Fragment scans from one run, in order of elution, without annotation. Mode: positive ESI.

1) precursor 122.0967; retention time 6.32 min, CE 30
122.097=1000; 79.055=13

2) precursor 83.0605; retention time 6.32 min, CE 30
83.061=1000; 56.050=22

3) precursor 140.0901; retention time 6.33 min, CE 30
140.090=1000; 97.084=78; 113.079=25

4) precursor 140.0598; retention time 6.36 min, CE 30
97.084=1000; 113.079=324

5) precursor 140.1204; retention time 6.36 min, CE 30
97.084=1000; 113.079=278; 140.117=157

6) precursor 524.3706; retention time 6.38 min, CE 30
59.061=1000

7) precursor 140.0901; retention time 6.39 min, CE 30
140.090=1000; 97.084=64; 113.079=22

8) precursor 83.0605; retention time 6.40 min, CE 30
83.061=1000; 56.050=20

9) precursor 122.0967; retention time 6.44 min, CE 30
122.097=1000; 79.055=12

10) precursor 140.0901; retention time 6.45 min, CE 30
140.090=1000; 97.084=74; 113.079=23

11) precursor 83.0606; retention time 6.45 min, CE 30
83.061=1000; 56.050=20

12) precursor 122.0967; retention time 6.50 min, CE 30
122.097=1000; 79.054=12

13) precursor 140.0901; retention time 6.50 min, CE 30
140.090=1000; 97.084=72; 113.079=27

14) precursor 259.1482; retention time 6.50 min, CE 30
198.889=1000; 126.700=363; 50.243=362; 114.171=304; 102.704=301; 124.454=274

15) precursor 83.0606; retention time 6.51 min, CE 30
83.061=1000; 56.050=23

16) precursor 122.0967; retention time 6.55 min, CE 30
122.097=1000; 79.055=14

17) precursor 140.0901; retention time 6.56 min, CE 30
140.090=1000; 97.084=75; 113.079=15

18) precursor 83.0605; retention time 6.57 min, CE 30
83.061=1000; 56.050=23

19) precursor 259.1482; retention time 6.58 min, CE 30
198.213=1000; 130.864=248; 72.081=227; 127.311=202

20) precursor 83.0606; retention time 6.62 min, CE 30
83.061=1000; 56.050=18

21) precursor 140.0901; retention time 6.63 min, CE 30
140.090=1000; 97.084=84; 86.110=19

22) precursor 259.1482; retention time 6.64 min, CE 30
196.494=1000; 80.163=152; 197.300=150; 197.324=146; 97.958=143

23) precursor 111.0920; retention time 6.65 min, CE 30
111.092=1000; 70.065=219

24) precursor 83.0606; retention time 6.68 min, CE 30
83.061=1000; 56.050=16

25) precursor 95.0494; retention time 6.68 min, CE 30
95.049=1000; 95.086=98

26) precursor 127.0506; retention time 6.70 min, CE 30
127.051=1000; 83.061=170; 95.476=13

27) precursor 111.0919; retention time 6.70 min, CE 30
111.092=1000; 70.065=224

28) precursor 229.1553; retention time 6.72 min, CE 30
70.065=1000; 229.155=373

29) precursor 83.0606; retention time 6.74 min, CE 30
83.061=1000; 56.050=24

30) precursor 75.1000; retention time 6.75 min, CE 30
75.100=1000

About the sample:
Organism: Homo sapiens
Mass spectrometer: Thermo Q Exactive Plus Orbitrap
Time: time point 3
Material: jejunum lumen supernatant
Method: HILIC, positive mode
Run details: factor: Time point 3
Data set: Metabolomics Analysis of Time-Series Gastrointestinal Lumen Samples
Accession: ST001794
